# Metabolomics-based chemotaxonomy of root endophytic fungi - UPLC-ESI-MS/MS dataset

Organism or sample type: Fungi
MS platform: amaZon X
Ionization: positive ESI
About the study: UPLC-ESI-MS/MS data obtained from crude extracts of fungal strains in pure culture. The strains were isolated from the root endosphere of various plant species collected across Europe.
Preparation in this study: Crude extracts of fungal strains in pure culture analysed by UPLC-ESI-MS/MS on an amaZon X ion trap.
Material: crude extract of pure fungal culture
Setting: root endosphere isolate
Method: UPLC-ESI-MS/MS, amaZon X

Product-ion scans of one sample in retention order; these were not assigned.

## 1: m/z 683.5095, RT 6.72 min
ProductMz;INTENSITY
322.122;100
292.095;75
354.122;29
293.112;14
618.214;13
653.200;12
323.085;12
651.144;11
619.226;10
621.136;10
648.102;10
617.301;9
665.158;9
384.108;8
636.188;7
555.104;6
537.079;4
320.161;4
654.199;4
290.137;4
666.249;4
386.140;4
210.149;4
352.136;3
623.294;3
647.206;3
620.190;3
324.112;3

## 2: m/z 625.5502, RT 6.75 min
ProductMz;INTENSITY
475.193;100
476.089;42
474.711;31
477.580;7
477.160;7
264.118;4
293.115;4
479.158;4
575.121;3
465.112;3
593.138;3
425.190;2
606.118;2
620.172;2
296.098;2
608.804;2
327.129;2
562.234;2
478.119;2
558.147;2
383.960;2
436.084;1
479.933;1
607.212;1
462.094;1
549.092;1
235.135;1
561.148;1

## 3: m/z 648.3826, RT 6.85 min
ProductMz;INTENSITY
391.950;100
392.937;34
334.950;20
364.945;19
361.954;10
362.957;9
311.914;9
521.009;7
393.918;7
321.964;6
310.916;4
519.945;3
332.851;3
283.961;3
365.949;3
452.139;3
461.022;3
211.970;3
319.971;3
351.989;3
358.951;2
382.078;2
489.060;2
617.197;2
241.920;2
333.856;2
522.003;2
339.029;2

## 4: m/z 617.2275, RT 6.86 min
ProductMz;INTENSITY
320.132;100
491.046;12
321.117;10
290.099;5
519.155;3
488.102;2
291.125;2
467.194;1
360.941;1
460.142;1

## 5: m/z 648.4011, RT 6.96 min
ProductMz;INTENSITY
391.964;100
392.934;28
334.990;16
364.935;13
362.009;9
362.953;8
519.992;7
389.973;7
520.995;6
617.129;6
489.036;5
333.965;5
311.949;5
441.033;4
393.991;3
365.959;3
335.930;3
382.040;3
304.951;3
310.950;3
391.052;3
283.968;3
389.012;2
332.982;2
321.939;2
499.600;2
358.929;2
360.974;2

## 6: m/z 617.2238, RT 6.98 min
ProductMz;INTENSITY
320.114;100
491.113;20
321.113;13
290.110;4
519.103;3
488.167;2
460.102;2
505.080;1
467.169;1
466.106;1
363.027;1

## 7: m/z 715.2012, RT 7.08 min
ProductMz;INTENSITY
651.158;100
653.163;43
652.160;35
569.038;13
368.072;11
370.079;9
650.166;7
570.054;4
649.196;4
401.074;4
668.078;3
679.133;3
683.132;3
293.080;3
650.589;3
402.087;2
441.048;2
522.081;2
369.082;2
322.134;2
321.100;2
338.139;2
618.145;1
506.999;1
416.091;1
697.159;1
320.136;1
305.121;1

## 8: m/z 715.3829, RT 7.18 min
ProductMz;INTENSITY
651.199;100
653.119;41
652.139;34
650.291;6
649.376;3
569.038;2
651.721;2
368.104;2
370.083;1
401.096;1

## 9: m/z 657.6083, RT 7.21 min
ProductMz;INTENSITY
625.107;100
639.071;91
557.084;61
607.094;58
539.018;56
528.018;42
295.135;38
638.191;37
506.602;33
342.157;32
362.135;32
479.128;31
509.061;31
461.046;30
525.081;29
196.053;29
640.049;28
610.020;25
529.939;24
344.116;23
638.559;22
507.112;21
575.109;20
529.054;20
369.136;20
363.038;17
510.058;17
280.102;17

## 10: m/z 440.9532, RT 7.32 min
ProductMz;INTENSITY
423.230;100
421.242;46
405.227;29
167.130;25
422.269;24
424.251;24
267.126;16
311.163;16
285.160;16
281.093;14
393.259;14
299.160;12
283.109;12
335.243;11
309.203;10
259.092;9
387.271;9
185.132;9
227.143;9
295.165;8
341.107;8
395.259;8
339.158;8
269.082;8
249.138;8
403.176;7
377.186;7
353.199;7

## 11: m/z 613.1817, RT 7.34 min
ProductMz;INTENSITY
465.668;100
595.149;37
484.987;27
466.156;11
485.981;9
596.147;7
487.031;5
454.934;4
577.158;4
547.135;4
465.189;3
594.773;3
575.240;3
456.036;3
495.215;2
563.123;2
594.148;2
549.133;2
546.176;2
496.105;2
581.112;2
318.117;2
459.093;2
450.690;1
567.167;1
548.255;1
464.737;1
522.848;1

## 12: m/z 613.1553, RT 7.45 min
ProductMz;INTENSITY
595.146;100
548.176;28
596.139;27
577.204;17
546.166;14
593.146;11
549.134;11
566.162;8
594.332;6
578.210;6
559.195;6
530.243;6
564.208;5
448.142;5
430.186;4
547.171;4
459.146;4
465.651;4
495.173;4
423.191;4
567.221;3
531.228;3
575.189;3
565.150;3
477.205;2
564.925;2
405.244;2
593.573;2

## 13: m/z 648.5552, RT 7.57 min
ProductMz;INTENSITY
290.112;100
391.933;44
489.078;20
617.215;16
392.951;14
334.966;13
291.107;9
364.991;9
618.165;8
362.974;8
599.266;7
362.018;7
320.117;6
519.082;6
631.233;5
490.194;5
333.913;4
517.118;4
519.909;4
471.011;3
321.173;3
521.066;3
393.994;3
461.130;3
354.052;3
276.173;3
310.943;2
632.236;2

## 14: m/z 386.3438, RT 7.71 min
ProductMz;INTENSITY
367.175;100
369.138;92
202.047;62
203.050;50
368.218;33
201.109;24
158.092;22
145.110;18
215.110;17
370.010;16
340.281;12
299.211;12
315.068;10
342.294;9
167.025;9
307.840;7
184.992;7
338.983;6
271.242;6
325.222;6
156.067;5
195.034;5
130.990;5
326.365;5
324.904;5
198.022;4
259.053;4
141.116;4

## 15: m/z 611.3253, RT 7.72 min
ProductMz;INTENSITY
546.123;100
328.151;74
593.161;63
564.097;45
547.151;40
595.190;32
578.224;29
494.199;28
592.207;21
329.178;16
577.291;15
565.071;15
575.109;15
492.214;14
593.669;14
564.604;14
594.090;12
577.837;11
493.126;10
478.191;10
548.175;10
511.189;9
495.133;9
579.240;9
557.167;9
446.040;8
491.058;8
576.272;8

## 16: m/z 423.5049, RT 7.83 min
ProductMz;INTENSITY
405.178;100
351.060;79
295.142;79
369.112;40
404.204;32
406.230;26
335.088;19
403.165;16
370.128;15
407.288;15
347.170;15
223.016;15
283.106;14
335.298;13
296.138;13
379.212;12
293.244;12
327.990;12
287.118;11
334.148;11
277.033;10
251.241;10
128.960;10
213.152;10
391.209;10
327.303;10
273.147;9
227.030;9

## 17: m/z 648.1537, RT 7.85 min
ProductMz;INTENSITY
391.962;100
392.946;32
334.974;24
364.964;16
631.237;15
349.170;14
368.083;12
389.964;12
361.955;10
617.156;10
362.986;10
489.036;9
290.072;9
350.069;7
369.176;7
333.932;6
628.155;6
348.139;6
629.087;6
520.042;6
616.142;6
618.188;5
322.071;5
393.876;5
519.184;5
311.955;5
441.134;5
310.927;5

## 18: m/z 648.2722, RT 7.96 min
ProductMz;INTENSITY
391.958;100
392.979;30
334.995;17
364.978;16
519.986;9
361.978;9
489.021;9
333.978;8
362.994;8
389.993;7
519.617;6
521.038;6
441.039;6
617.104;6
619.167;6
312.037;6
360.894;5
319.972;5
611.184;5
628.224;5
629.242;5
335.987;4
393.897;4
310.929;3
321.949;3
332.944;3
630.256;3
329.168;3

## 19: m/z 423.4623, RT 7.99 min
ProductMz;INTENSITY
405.277;100
406.218;33
227.139;30
387.245;17
265.148;15
407.227;14
353.202;13
283.175;13
271.085;10
335.143;9
263.161;6
281.215;6
363.324;6
243.120;6
317.147;6
351.230;6
388.211;5
217.124;5
228.129;4
245.085;4
321.169;4
354.205;4
404.259;4
225.120;4
377.277;4
266.171;3
352.252;3
185.138;3

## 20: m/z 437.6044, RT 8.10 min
ProductMz;INTENSITY
303.070;100
421.202;45
419.226;29
268.190;28
267.180;19
407.213;18
313.127;16
377.131;15
420.186;14
304.084;14
418.169;11
393.203;10
403.245;10
391.182;10
323.162;9
414.846;9
415.445;8
279.131;8
317.102;8
311.215;7
268.988;7
327.103;7
285.125;7
374.349;7
394.911;6
360.024;6
305.064;6
169.130;6

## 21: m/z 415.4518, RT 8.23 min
ProductMz;INTENSITY
119.131;100
295.061;38
133.130;21
397.180;21
277.078;15
247.000;12
120.112;11
127.065;10
279.097;8
296.095;5
259.065;5
151.112;4
398.166;3
145.068;3
117.122;3
115.097;2
171.023;2
122.019;2
187.012;2
251.174;1
228.753;1
278.164;1
134.105;1
297.078;1
134.904;1
229.161;1
369.084;1

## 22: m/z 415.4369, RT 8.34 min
ProductMz;INTENSITY
119.113;100
295.036;45
277.047;19
397.128;17
133.105;16
127.046;10
259.058;9
279.096;9
120.160;8
398.167;7
247.061;6
151.085;5
280.085;5
117.109;4
278.073;4
217.029;3
145.054;3
296.117;3
251.174;3
248.032;2
228.880;1
135.053;1
152.147;1
156.147;1
115.005;1

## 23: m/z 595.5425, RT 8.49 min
ProductMz;INTENSITY
577.223;100
578.205;28
545.209;22
559.225;18
546.238;16
459.167;15
445.175;11
477.158;11
328.165;7
560.200;7
515.207;6
460.152;6
579.156;5
563.195;5
461.188;5
417.160;5
429.202;4
547.186;4
486.223;4
449.132;3
514.218;3
576.696;3
561.242;2
548.216;2
478.104;2
541.220;2
516.250;2
487.304;2

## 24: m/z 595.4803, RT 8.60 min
ProductMz;INTENSITY
328.149;100
577.193;65
578.229;20
545.240;16
576.210;15
586.202;10
329.171;10
559.264;10
546.206;8
579.225;8
576.749;7
310.052;7
551.308;7
477.208;6
528.182;5
577.861;5
445.176;5
586.680;5
228.074;5
518.199;5
568.760;5
268.138;4
552.660;4
515.230;4
563.141;4
496.167;4
521.245;4
509.209;4

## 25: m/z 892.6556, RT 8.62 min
ProductMz;INTENSITY
874.327;100
730.290;64
856.388;40
774.319;17
437.221;15
838.334;14
756.230;13
875.151;12
874.532;10
874.788;6
843.352;6
328.185;6
731.370;6
857.369;6
875.421;5
820.400;4
873.042;4
738.187;3
757.272;3
794.366;3
876.173;3
856.955;2
839.392;2
876.754;2
825.418;2
738.370;2
712.356;2
855.214;2

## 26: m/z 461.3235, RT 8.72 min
ProductMz;INTENSITY
443.286;100
444.281;33
425.305;24
426.302;9
207.080;8
383.294;7
442.328;7
189.102;6
299.122;5
283.161;5
285.169;5
443.941;4
445.306;4
407.178;4
303.191;3
300.170;2
337.215;2
233.106;2
427.306;2
286.191;2
190.078;1
267.210;1
275.181;1
301.179;1
397.336;1
302.093;1
241.046;1
208.139;1

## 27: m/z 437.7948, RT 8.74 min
ProductMz;INTENSITY
303.051;100
421.249;41
419.180;41
420.187;21
283.134;19
403.254;14
211.144;14
393.209;13
304.145;13
401.160;12
269.109;12
241.042;11
243.080;11
349.200;9
337.141;8
391.308;8
263.120;7
324.148;7
418.210;7
229.070;7
267.161;7
309.117;6
339.231;6
375.226;6
171.149;6
265.236;6
282.176;6
183.122;6

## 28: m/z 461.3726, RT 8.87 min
ProductMz;INTENSITY
443.272;100
425.273;41
444.295;31
426.276;13
442.338;11
431.292;8
407.291;7
285.100;6
301.144;6
445.081;5
365.173;5
415.227;4
413.267;4
395.288;4
256.149;4
231.104;4
207.061;3
299.143;3
261.120;3
337.217;3
424.286;3
329.212;3
303.179;3
355.191;3
398.251;3
293.064;3
187.147;3
408.217;3

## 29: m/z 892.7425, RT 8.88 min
ProductMz;INTENSITY
874.286;100
730.287;55
873.805;20
856.383;20
874.506;14
756.270;13
774.315;12
838.379;11
731.309;7
873.149;7
874.813;6
328.163;5
820.358;4
875.198;4
775.220;4
738.063;3
855.933;3
791.358;3
843.331;3
738.338;3
624.762;3
868.984;3
773.874;2
875.580;2
856.902;2
858.328;2
857.311;2
890.338;2

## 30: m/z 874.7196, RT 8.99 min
ProductMz;INTENSITY
549.251;100
856.348;86
838.369;29
842.391;29
550.235;26
756.289;24
628.211;24
857.358;21
843.296;16
581.169;14
738.249;14
730.274;14
774.291;12
740.342;11
708.348;10
629.176;9
825.362;9
820.325;8
757.301;8
656.231;8
739.295;8
839.298;7
724.327;7
855.777;7
609.200;7
826.339;7
421.200;6
364.129;6

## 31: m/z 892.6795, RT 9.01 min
ProductMz;INTENSITY
874.340;100
730.261;54
872.361;53
856.326;53
873.196;38
728.293;27
873.605;25
756.263;21
328.163;21
838.348;20
854.332;20
872.834;15
836.383;13
468.086;13
432.234;13
774.215;10
889.589;9
855.111;9
773.383;9
855.898;8
437.161;8
844.258;8
855.393;8
774.427;8
469.081;8
438.139;7
729.234;7
543.196;7

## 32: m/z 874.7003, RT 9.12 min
ProductMz;INTENSITY
856.283;100
730.279;81
756.272;41
549.245;36
838.369;30
871.489;23
774.345;22
854.377;21
738.241;19
842.439;18
837.323;16
754.232;14
855.312;14
740.307;14
744.167;14
854.977;12
628.167;12
755.292;10
853.327;10
853.563;9
836.338;9
843.436;9
575.159;9
710.235;8
856.714;8
724.214;7
773.318;7
610.182;7

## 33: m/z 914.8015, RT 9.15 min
ProductMz;INTENSITY
841.421;100
842.384;81
555.239;35
843.361;26
322.136;25
641.269;21
695.254;18
292.103;18
884.343;17
895.428;13
893.130;12
795.283;12
621.279;11
616.770;11
616.285;11
911.275;10
852.395;9
911.563;9
642.253;9
495.257;9
893.456;9
512.330;8
903.773;8
882.415;8
320.199;8
876.356;7
739.267;7
894.296;7

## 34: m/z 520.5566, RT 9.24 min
ProductMz;INTENSITY
502.308;100
184.079;95
503.225;25
504.271;4
385.225;3
184.996;2
258.178;2
367.183;1
503.654;1

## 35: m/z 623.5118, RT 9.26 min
ProductMz;INTENSITY
423.211;100
551.144;67
569.170;66
369.121;50
495.177;44
477.208;41
552.192;27
570.207;20
478.207;15
424.210;15
441.224;10
496.225;10
370.231;6
351.143;6
571.146;5
479.233;4
405.078;4
605.174;4
604.206;4
587.648;3
361.178;3
425.192;3
497.135;3
553.055;3
578.051;2
295.142;2
507.322;2
442.084;2

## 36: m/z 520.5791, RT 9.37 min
ProductMz;INTENSITY
502.313;100
184.083;42
503.293;29
367.219;19
504.306;6
385.241;5
461.079;4
368.169;4
445.214;3
446.142;2
185.057;2
201.178;2
177.079;2
271.942;1
203.222;1
396.150;1
337.301;1

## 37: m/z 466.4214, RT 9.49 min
ProductMz;INTENSITY
325.276;100
326.262;27
448.191;13
449.242;4
327.220;2
447.249;2
332.080;2

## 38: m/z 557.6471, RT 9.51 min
ProductMz;INTENSITY
539.365;100
521.468;60
522.369;27
538.305;25
540.292;24
541.117;24
360.153;19
503.467;19
487.360;16
496.172;14
433.301;13
473.261;13
353.206;13
540.558;11
337.368;11
401.288;11
451.479;11
536.784;10
207.130;10
391.280;10
279.262;10
330.270;10
447.171;10
367.311;10
459.314;10
381.226;9
437.355;9
273.151;9

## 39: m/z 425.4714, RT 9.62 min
ProductMz;INTENSITY
389.266;100
390.258;31
407.262;28
184.170;24
319.182;21
211.124;14
229.084;11
267.183;10
305.197;8
408.285;8
265.120;7
406.345;7
225.141;7
371.320;7
263.193;7
171.107;6
320.136;5
277.200;5
301.176;5
185.184;5
227.153;4
169.157;4
249.118;4
207.114;4
155.066;4
285.182;4
337.185;4
245.141;4

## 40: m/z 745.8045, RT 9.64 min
ProductMz;INTENSITY
583.142;100
581.140;83
320.133;50
582.094;33
584.111;29
599.081;27
744.275;21
726.356;15
601.111;12
727.204;11
321.142;10
725.461;10
629.171;9
728.237;9
600.192;8
628.105;7
513.188;7
711.228;7
713.318;6
699.153;6
709.227;6
727.438;6
466.238;6
626.140;5
447.182;5
627.091;5
708.227;5
729.214;5

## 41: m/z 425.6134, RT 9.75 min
ProductMz;INTENSITY
267.140;100
244.112;87
285.168;81
245.102;63
209.140;62
243.113;53
407.259;40
227.104;31
187.113;24
268.124;20
185.140;16
197.174;16
225.204;14
207.079;14
223.118;13
257.092;11
210.111;10
246.134;10
249.090;9
234.136;8
389.217;8
390.172;8
157.086;7
286.120;7
323.174;7
217.125;7
303.182;7
229.074;6

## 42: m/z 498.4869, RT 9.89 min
ProductMz;INTENSITY
480.326;100
454.336;37
481.326;32
482.341;17
436.384;7
198.103;7
236.138;6
244.139;6
479.272;5
464.390;4
342.318;4
324.356;2
478.304;2
296.120;2
467.246;2
425.127;1
265.172;1
422.316;1
328.343;1
226.112;1
324.093;1
242.169;1
326.262;1
343.034;1

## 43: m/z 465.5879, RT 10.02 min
ProductMz;INTENSITY
325.296;100
447.223;77
448.299;42
410.053;30
449.378;25
422.260;25
326.185;23
261.998;23
447.399;22
391.076;21
292.109;18
447.867;18
446.294;16
429.329;16
300.290;15
393.053;15
417.214;15
392.263;14
321.272;14
283.219;14
335.159;14
354.400;14
384.323;14
431.267;11
407.219;11
439.245;11
311.142;11
419.267;10

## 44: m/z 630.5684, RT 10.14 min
ProductMz;INTENSITY
517.065;100
613.306;80
518.219;51
612.359;40
611.244;39
503.050;37
517.220;24
354.113;22
528.198;21
374.152;21
317.100;21
600.306;20
582.132;19
519.164;19
614.247;19
334.175;18
602.223;18
335.269;18
379.057;16
333.126;16
459.296;16
614.440;15
484.134;14
608.906;14
332.122;14
504.132;14
593.255;13
583.193;13

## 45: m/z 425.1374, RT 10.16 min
ProductMz;INTENSITY
407.261;100
283.135;29
379.274;28
405.247;24
300.130;16
389.293;15
408.215;14
337.236;14
377.225;11
309.196;10
406.174;10
245.066;10
380.331;9
301.184;9
209.139;9
267.177;9
355.236;9
231.065;9
277.180;8
319.164;8
269.125;7
223.105;7
397.243;7
271.215;7
285.116;7
237.154;6
299.142;6
244.162;6

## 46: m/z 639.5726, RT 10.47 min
ProductMz;INTENSITY
553.254;100
513.200;63
375.169;61
554.229;41
287.100;25
391.176;19
376.181;18
243.046;18
420.255;18
271.189;17
419.163;17
303.080;16
514.188;16
555.208;12
515.244;12
331.148;11
315.148;11
456.100;10
255.147;9
257.077;8
610.144;8
594.461;7
622.391;7
567.238;7
379.159;7
568.272;7
605.376;7
620.360;6

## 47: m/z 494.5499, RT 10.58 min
ProductMz;INTENSITY
353.308;100
463.266;21
354.283;21
476.236;20
477.276;11
464.201;7
478.229;7
355.241;6
327.161;5
435.205;4
323.008;4
320.191;3
256.262;3
475.239;3
328.168;3
450.194;3
452.072;3
453.905;2
367.939;2
453.167;2
432.976;2
486.251;2
384.154;2
283.274;2
451.163;2
402.144;2
437.172;2
472.153;1

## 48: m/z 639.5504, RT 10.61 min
ProductMz;INTENSITY
375.112;100
513.200;94
553.216;80
620.229;70
419.232;52
554.192;50
514.345;47
287.075;42
621.258;39
243.094;38
391.262;36
271.119;36
622.099;33
623.130;30
376.130;30
593.308;28
622.384;25
611.267;22
620.773;21
619.509;20
539.334;19
288.108;19
602.750;19
303.127;17
570.336;17
464.205;16
603.296;16
629.027;16

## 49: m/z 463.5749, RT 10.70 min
ProductMz;INTENSITY
337.135;100
323.118;86
445.283;73
435.253;71
307.291;69
433.217;46
446.195;45
324.143;33
384.296;32
391.210;23
434.289;22
436.331;20
417.299;17
390.209;16
338.177;15
448.246;15
308.268;13
447.265;13
199.108;11
257.115;11
427.316;10
283.069;10
385.393;10
445.701;8
373.160;8
231.084;8
444.864;8
155.068;8

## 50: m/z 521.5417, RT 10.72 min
ProductMz;INTENSITY
367.191;100
503.195;40
368.193;32
385.189;28
504.202;19
337.214;14
505.190;11
201.165;7
177.105;5
203.111;5
245.140;5
165.139;5
369.168;5
379.176;4
502.354;3
213.180;3
202.151;3
504.330;3
377.197;3
179.002;3
343.200;3
191.102;3
159.047;2
145.097;2
315.072;2
386.181;2
225.099;2
432.314;2

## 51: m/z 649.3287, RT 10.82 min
ProductMz;INTENSITY
618.279;100
631.343;34
619.268;33
354.120;31
317.214;23
292.149;15
601.266;13
620.275;12
336.123;12
630.978;11
335.205;11
349.156;10
247.141;10
633.185;9
452.206;9
352.038;8
630.213;7
632.377;7
632.139;7
336.297;6
599.282;6
383.130;6
319.229;6
350.163;6
236.133;5
531.170;5
293.067;5
318.093;5
